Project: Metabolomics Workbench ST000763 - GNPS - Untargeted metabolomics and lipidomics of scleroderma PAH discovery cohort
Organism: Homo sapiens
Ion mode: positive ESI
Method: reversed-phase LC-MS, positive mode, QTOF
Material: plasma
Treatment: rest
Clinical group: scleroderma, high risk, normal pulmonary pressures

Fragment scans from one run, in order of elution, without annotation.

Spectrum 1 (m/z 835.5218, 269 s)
184.0744 164; 219.1744 583; 364.1504 141; 382.1570 128; 417.1546 218
418.1627 229; 419.1725 290; 544.2528 150; 544.2747 134; 566.2540 117
600.3376 251; 650.3191 429; 706.3535 243; 706.3848 452; 715.4761 176
762.4073 298; 762.4350 335; 762.4573 202; 775.4809 379; 800.5037 116
818.4736 238; 818.5029 999

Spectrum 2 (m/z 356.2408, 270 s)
57.0729 29; 83.0842 45; 88.1145 139; 100.1082 93; 124.1160 36
162.9475 61; 165.0977 25; 222.0212 57; 227.1323 48; 239.1479 20
253.1374 41; 255.1303 41; 297.1568 66; 304.3127 45; 321.2761 34
322.3151 165; 339.1827 47; 339.2043 24; 339.3156 24; 339.3461 999
347.2421 89; 356.2390 378

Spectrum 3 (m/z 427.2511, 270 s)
88.1168 9; 99.0425 9; 100.1130 20; 100.1221 7; 101.1259 7
102.1247 7; 164.9866 110; 179.0013 202; 179.0264 9; 180.9863 15
195.0078 37; 234.9075 10; 247.0669 103; 261.0817 61; 323.0177 31
329.1396 25; 345.1792 13; 410.4056 23; 427.2503 999

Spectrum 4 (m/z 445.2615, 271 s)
55.0629 30; 139.0811 48; 165.0941 91; 167.0717 197; 174.1501 80
179.0006 88; 180.9787 14; 185.1138 28; 202.0982 43; 231.1392 46
247.0606 168; 285.1697 69; 296.9848 158; 312.3143 162; 341.0159 38
427.2502 999; 427.3496 126; 427.3629 320; 428.3583 189; 445.2571 150

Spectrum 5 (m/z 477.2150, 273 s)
57.0731 18; 147.0201 14; 147.1166 21; 159.0804 30; 193.0429 28
205.0419 22; 213.1633 46; 215.1437 117; 223.0522 190; 241.0627 17
243.1751 42; 271.2064 201; 279.1148 332; 281.1302 15; 287.0259 13
297.1284 16; 305.0347 182; 335.1780 620; 343.0882 16; 361.0977 444
417.1597 999; 477.2171 77

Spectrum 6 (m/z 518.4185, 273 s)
55.0619 7; 83.0868 48; 100.1132 469; 100.1400 8; 102.0954 41
249.0710 39; 305.1328 65; 335.1672 9; 361.1913 238; 361.2206 6
417.1562 233; 417.2541 264; 419.3106 19; 431.3535 23; 458.1905 14
473.3222 464; 518.4225 999

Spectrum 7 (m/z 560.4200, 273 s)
88.0759 9; 88.1134 280; 361.1938 45; 417.1434 12; 417.1649 15
417.2526 14; 473.3219 42; 560.4211 999

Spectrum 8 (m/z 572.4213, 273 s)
83.0844 6; 100.1121 101; 215.1398 7; 223.0497 17; 271.2028 22
279.1182 33; 305.0378 33; 305.1310 15; 335.1750 86; 361.0967 60
361.1953 61; 417.1605 344; 417.2513 73; 473.2277 42; 473.3213 125
512.2028 15; 572.4229 999

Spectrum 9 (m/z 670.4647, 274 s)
105.0735 10; 109.1027 10; 119.0864 34; 129.0616 12; 239.2359 71
385.2935 178; 385.3237 9; 487.3348 11; 487.3469 32; 505.3580 157
513.1982 5; 541.2562 22; 611.4205 53; 625.3212 140; 625.4091 222
628.3101 18; 629.3419 36; 670.4696 999

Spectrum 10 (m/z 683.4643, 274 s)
59.0630 30; 223.0500 14; 280.1198 19; 335.1804 21; 336.1799 27
337.1855 13; 453.1106 13; 454.1228 23; 455.1154 19; 509.1765 25
510.1866 83; 511.1933 153; 565.2404 13; 566.2508 74; 567.2527 123
621.3076 33; 622.3171 191; 623.3162 999; 623.4409 14; 624.4399 27
643.2986 13; 683.4653 424

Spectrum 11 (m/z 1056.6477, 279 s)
335.1768 10; 509.1827 41; 565.2482 78; 621.3105 999; 638.3370 383
666.3712 32; 1056.6483 161

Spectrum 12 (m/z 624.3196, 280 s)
216.1462 9; 223.0495 17; 224.0543 19; 225.0564 12; 272.2087 15
273.2108 13; 279.1153 12; 280.1147 18; 281.1198 15; 336.1797 20
337.1819 22; 338.1852 14; 435.1660 8; 454.1238 16; 455.1257 34
456.1315 31; 510.1853 24; 511.1913 115; 512.1940 170; 567.2510 44
568.2574 144; 624.3188 999

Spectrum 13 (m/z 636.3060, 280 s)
321.1515 175; 337.1648 60; 619.2800 650; 619.3062 365; 619.3207 162
621.2902 81; 621.3150 999; 636.3016 247

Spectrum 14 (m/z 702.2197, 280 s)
73.0494 12; 147.0615 15; 184.0695 24; 207.0316 13; 223.0641 88
267.0001 85; 281.0526 97; 297.0786 51; 315.0887 23; 341.0172 162
355.0701 359; 371.0998 339; 429.0856 264; 445.1207 238; 503.1087 22
519.1528 14; 643.2935 173; 644.2953 370; 651.1331 13; 667.1775 91
685.1819 36; 702.2096 999

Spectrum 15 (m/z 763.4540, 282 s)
142.1373 11; 143.1176 208; 143.1536 999; 184.0737 17; 621.3083 26
643.2889 21; 703.3021 175; 721.2913 11; 722.2361 12; 722.2571 17
763.4501 673

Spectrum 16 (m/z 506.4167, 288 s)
88.0769 168; 88.1135 729; 100.1119 14; 116.1071 13; 116.1447 11
377.0919 8; 400.3751 7; 418.3715 14; 419.3296 8; 423.1998 13
423.2376 8; 446.2398 9; 446.3708 10; 453.2150 8; 471.2216 9
489.2225 9; 506.4201 999

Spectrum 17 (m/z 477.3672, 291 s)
59.0632 372; 89.0628 15; 147.1146 19; 215.1426 16; 223.0537 28
271.2076 37; 279.1133 44; 305.0301 27; 310.1271 16; 335.1782 78
352.1912 15; 361.0951 56; 394.2388 15; 399.3642 14; 417.1584 235
417.3370 36; 432.3538 12; 445.3691 27; 459.3966 22; 459.4268 20
460.2632 17; 477.3710 999

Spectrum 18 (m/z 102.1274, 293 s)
57.0725 10; 58.0679 81; 59.0661 11; 60.0476 609; 60.0840 171
61.0685 8; 72.0842 17; 74.0981 73; 84.0878 8; 102.1293 999

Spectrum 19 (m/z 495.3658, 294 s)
59.0637 48; 88.1121 15; 100.1168 21; 125.0577 57; 153.0519 193
157.0583 21; 157.1361 17; 169.0520 31; 301.1420 50; 363.3217 39
374.9309 27; 375.3335 33; 381.3416 67; 391.3590 102; 413.2358 14
413.2643 661; 419.3501 843; 421.3620 21; 435.3513 76; 473.3228 15
478.3120 50; 495.3710 999

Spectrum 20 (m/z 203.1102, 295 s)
82.9982 740; 101.0089 662; 101.9552 45; 128.0575 153; 143.0186 377
143.0547 999; 161.9645 57; 203.1097 128

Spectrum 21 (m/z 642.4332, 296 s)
105.0725 95; 111.0439 19; 119.0863 17; 345.3063 29; 385.2922 101
501.3267 17; 505.3490 92; 569.2604 19; 582.2480 38; 582.2794 28
601.4484 48; 625.3095 63; 625.3308 101; 625.4113 999; 642.4301 415

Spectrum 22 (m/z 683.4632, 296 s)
59.0616 54; 335.1702 23; 510.1783 87; 545.2874 30; 563.2786 40
567.2551 20; 579.5317 10; 584.3683 41; 610.2639 32; 621.2769 21
621.2944 11; 623.3080 270; 623.3588 16; 623.4388 74; 623.4675 37
683.4724 999

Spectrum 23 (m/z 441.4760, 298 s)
59.0631 128; 88.0777 238; 88.1138 999; 101.1137 49; 171.1021 32
321.2163 87; 354.3743 478; 383.3088 202; 441.4754 553

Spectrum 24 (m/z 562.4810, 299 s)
88.0743 5; 88.1107 34; 100.1124 477; 479.2699 47; 482.4098 36
502.3271 36; 562.4866 999

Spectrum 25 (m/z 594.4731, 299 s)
83.0852 12; 100.1133 355; 143.1542 8; 184.0704 18; 247.2007 21
333.3159 49; 351.2086 50; 397.3911 60; 499.0947 30; 513.4774 61
577.4869 48; 594.4675 999

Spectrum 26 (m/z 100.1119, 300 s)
53.0427 37; 54.8909 11; 55.0580 999; 83.0878 754; 100.1143 708

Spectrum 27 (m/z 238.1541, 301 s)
57.0741 193; 84.0821 582; 88.1150 258; 95.0221 178; 95.0854 71
109.0366 76; 110.0559 77; 112.0506 224; 125.1103 41; 137.0323 43
137.0744 300; 154.0589 136; 154.0996 431; 155.0788 364; 177.9479 146
179.0822 196; 196.1037 911; 196.1447 999; 196.9270 154; 221.1445 163
221.1556 163; 221.1776 218

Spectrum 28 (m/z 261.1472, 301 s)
59.0616 55; 88.1150 34; 98.9762 999; 99.9774 188; 140.0018 354
141.0068 319; 159.0068 34; 159.0263 45; 159.0344 102; 159.9715 23
160.0024 133; 160.0329 320; 191.0874 99; 200.0564 101; 200.9716 76
201.0212 51; 201.0472 51; 201.0659 114; 215.1509 105; 216.1790 53
220.0530 80

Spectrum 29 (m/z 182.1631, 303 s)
84.0827 157; 84.1018 41; 98.9777 67; 99.0929 96; 99.1039 119
101.1089 225; 121.0775 33; 123.0906 124; 137.1085 17; 141.0030 53
164.1146 57; 165.1378 19; 182.1650 999

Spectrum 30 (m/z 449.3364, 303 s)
59.0631 570; 145.1007 7; 276.1612 20; 350.3444 146; 366.1959 23
407.2209 24; 449.3409 999

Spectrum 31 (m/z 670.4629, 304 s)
59.0634 22; 91.0587 10; 100.1101 25; 119.0871 173; 133.0608 34
133.0999 17; 135.0789 28; 189.1658 15; 221.2261 11; 239.2336 147
367.2695 14; 385.2920 401; 501.3555 320; 519.3682 612; 571.3287 91
625.3892 54; 653.3782 79; 653.4567 999; 670.4622 739

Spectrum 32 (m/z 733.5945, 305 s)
184.0733 290; 657.5333 11; 675.5435 999; 733.5970 183

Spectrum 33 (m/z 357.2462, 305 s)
59.0633 11; 86.0966 20; 88.1130 13; 100.1114 28; 104.1114 29
118.9215 31; 135.9218 22; 136.9291 63; 162.9480 210; 184.0704 38
214.1149 14; 222.0200 93; 236.2358 143; 240.0370 55; 256.1694 8
264.2646 31; 302.2742 16; 340.3487 35; 348.2419 476; 357.2487 999

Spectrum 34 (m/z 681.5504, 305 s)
468.4771 24; 474.4626 9; 492.4819 13; 498.4843 130; 509.1852 7
565.2365 9; 621.3083 53; 622.4753 284; 679.3832 6; 681.5502 999

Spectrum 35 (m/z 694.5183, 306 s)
252.2317 6; 280.2640 10; 346.0121 7; 448.7820 22; 474.4701 68
492.4729 76; 579.5333 214; 602.9849 6; 624.4133 15; 649.3251 7
654.4188 23; 664.9772 59; 694.5159 999

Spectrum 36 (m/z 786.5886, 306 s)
184.0729 180; 697.5212 9; 698.5248 10; 728.5201 565; 768.5750 16
786.5974 999

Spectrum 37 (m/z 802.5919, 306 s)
184.0722 219; 219.1741 19; 638.3949 16; 697.5328 11; 743.4683 25
744.5374 17; 744.5675 21; 771.4999 15; 784.5807 999; 802.5848 725

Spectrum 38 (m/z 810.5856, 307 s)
184.0720 185; 621.3096 6; 625.5031 6; 638.4528 6; 697.5333 19
698.5219 13; 749.4679 10; 750.4628 129; 751.5333 7; 752.5213 594
792.5811 77; 792.6078 17; 810.5904 999

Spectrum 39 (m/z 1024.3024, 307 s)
104.1074 17; 184.0750 169; 514.4554 55; 638.4594 136; 639.4555 33
657.4823 17; 675.5377 664; 676.5374 246; 676.5702 83; 697.5220 662
698.5296 271; 762.0419 36; 778.5529 127; 1006.6771 21; 1024.2957 999

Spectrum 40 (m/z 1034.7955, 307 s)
514.4607 51; 638.4551 152; 697.5242 999; 698.5206 21; 1034.7867 737

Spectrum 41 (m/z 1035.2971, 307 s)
514.4621 51; 638.4520 158; 639.4475 65; 697.5233 999; 698.5255 490
973.4175 11; 1035.2904 800

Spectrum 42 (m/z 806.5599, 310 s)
184.0728 106; 550.3464 6; 623.5013 13; 660.4583 7; 661.4668 125
665.4758 9; 689.4680 10; 690.4700 12; 706.4630 8; 707.3941 6
724.5426 33; 747.4894 20; 748.5453 5; 760.5528 6; 788.5582 15
806.5546 999

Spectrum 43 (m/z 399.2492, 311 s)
55.0563 33; 57.0727 38; 59.0643 56; 88.1117 52; 100.1181 17
101.0942 11; 101.1212 11; 143.0120 33; 162.9478 28; 165.0498 14
184.0680 23; 199.0710 192; 239.1056 26; 243.0964 26; 256.9662 61
262.2550 72; 299.1594 329; 338.9644 311; 363.3056 11; 370.2487 150
381.3146 114; 399.2477 999

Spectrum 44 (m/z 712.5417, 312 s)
184.0729 339; 518.4863 22; 540.4736 188; 664.4653 247; 665.4666 48
677.5059 11; 683.0225 16; 695.4954 31; 699.3171 19; 700.4960 51
701.4807 12; 701.5568 999; 710.2615 22; 712.5320 820

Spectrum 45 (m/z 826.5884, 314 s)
184.0726 151; 185.0767 7; 524.3686 7; 540.4797 13; 664.4833 10
723.5458 16; 806.5316 9; 806.5463 9; 808.5834 735; 826.5859 999

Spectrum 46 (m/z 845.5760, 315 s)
184.0731 70; 219.1744 21; 503.2926 17; 504.2912 23; 505.2724 18
564.3544 19; 701.5366 50; 723.5432 42; 724.5675 15; 739.5045 20
741.4830 16; 741.5123 68; 741.5447 18; 758.5707 47; 785.5471 118
786.5010 29; 787.5665 13; 787.6035 129; 787.6407 13; 787.6547 17
810.4742 13; 845.5802 999

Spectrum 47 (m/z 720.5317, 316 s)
100.1122 20; 415.1802 17; 500.4846 27; 518.4921 26; 621.3456 999
690.9960 25; 720.5303 307

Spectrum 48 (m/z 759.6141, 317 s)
184.0731 255; 701.5577 999

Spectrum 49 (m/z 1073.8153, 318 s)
540.4746 30; 664.4667 116; 665.4688 12; 723.5398 999; 724.5455 35
1073.8141 689

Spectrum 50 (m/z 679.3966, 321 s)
59.0629 177; 125.0000 26; 184.0724 999; 185.0761 246; 186.0775 81
621.3438 72

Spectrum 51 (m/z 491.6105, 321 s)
55.0570 22; 59.0670 24; 83.0866 71; 84.0873 14; 84.0939 16
100.1125 999; 101.1156 294; 149.0270 31; 150.0228 14; 165.0905 188
166.0918 74; 205.1194 20; 391.2885 20; 392.2789 27; 392.2877 18
392.3002 36; 429.3564 19; 430.3747 57

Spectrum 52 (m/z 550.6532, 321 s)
59.0611 72; 59.0687 49; 100.1106 83; 100.1199 15; 133.0787 59
165.0951 70; 177.1131 10; 185.0986 20; 201.1704 31; 239.1470 113
351.2640 41; 365.2773 42; 445.3747 31; 463.2707 63; 487.3759 64
550.6580 999

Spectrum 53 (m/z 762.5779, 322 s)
184.0731 152; 576.5048 21; 704.5200 999; 723.5330 17; 724.5443 25
731.5227 10; 762.5710 610

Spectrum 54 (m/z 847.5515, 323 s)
184.0749 32; 205.1537 20; 219.1721 38; 552.3364 70; 552.3636 39
574.2449 49; 612.3605 32; 664.4803 23; 664.5640 33; 686.3745 20
718.4084 34; 748.5560 21; 770.5062 153; 774.4717 26; 787.4761 24
787.5271 194; 788.5043 106; 800.5043 22; 803.5353 31; 816.4997 52
830.5302 189; 847.5623 999

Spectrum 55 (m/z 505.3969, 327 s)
59.0633 438; 219.1787 59; 221.0859 30; 271.1188 33; 392.2288 93
470.3694 109; 505.4035 999

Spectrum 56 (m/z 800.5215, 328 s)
146.9814 5; 179.1065 8; 184.0723 63; 185.0757 13; 186.0784 8
219.1757 8; 617.4552 92; 701.5574 5; 740.5201 7; 741.4474 144
742.5372 139; 796.5496 7; 800.5279 999

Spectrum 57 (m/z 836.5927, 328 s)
184.0741 110; 429.3687 14; 776.4927 11; 778.5367 999; 818.6233 14
836.5870 301

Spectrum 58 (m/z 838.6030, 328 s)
184.0725 106; 780.5527 999; 838.6030 249

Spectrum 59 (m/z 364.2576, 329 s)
60.0813 8; 81.0773 14; 84.0811 29; 99.0462 16; 100.1169 42
118.9214 34; 162.9460 186; 184.0760 64; 222.0201 78; 223.1173 16
250.2533 58; 265.1968 34; 281.1442 17; 281.1667 57; 347.3027 19
355.2484 250; 364.2585 999

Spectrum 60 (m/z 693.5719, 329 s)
125.0004 24; 143.1502 20; 184.0737 533; 185.0758 206; 186.0766 109
187.0835 41; 636.4984 15; 675.5380 10; 691.3325 24; 693.5670 999

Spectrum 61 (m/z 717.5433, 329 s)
184.0738 999; 185.0753 165; 186.0757 39; 264.2649 107; 528.4597 171
537.5177 57; 540.4597 38; 540.4774 221; 618.1933 216; 618.5519 21
652.4688 229; 654.4739 21; 658.4319 85; 664.4405 43; 664.4684 266
699.5488 353; 700.4800 22; 711.5324 800; 711.5584 258; 711.5864 44
712.5532 33

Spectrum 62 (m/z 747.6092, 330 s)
184.0732 419; 671.5511 13; 689.5586 999; 729.5928 27; 747.6027 801

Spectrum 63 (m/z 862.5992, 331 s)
184.0724 103; 219.1692 11; 585.5196 46; 718.4506 11; 774.5808 12
775.5594 18; 777.5260 100; 802.5056 10; 802.5369 11; 804.5526 999
844.6359 13; 845.4515 16; 845.4905 26; 845.5372 31; 862.6061 255
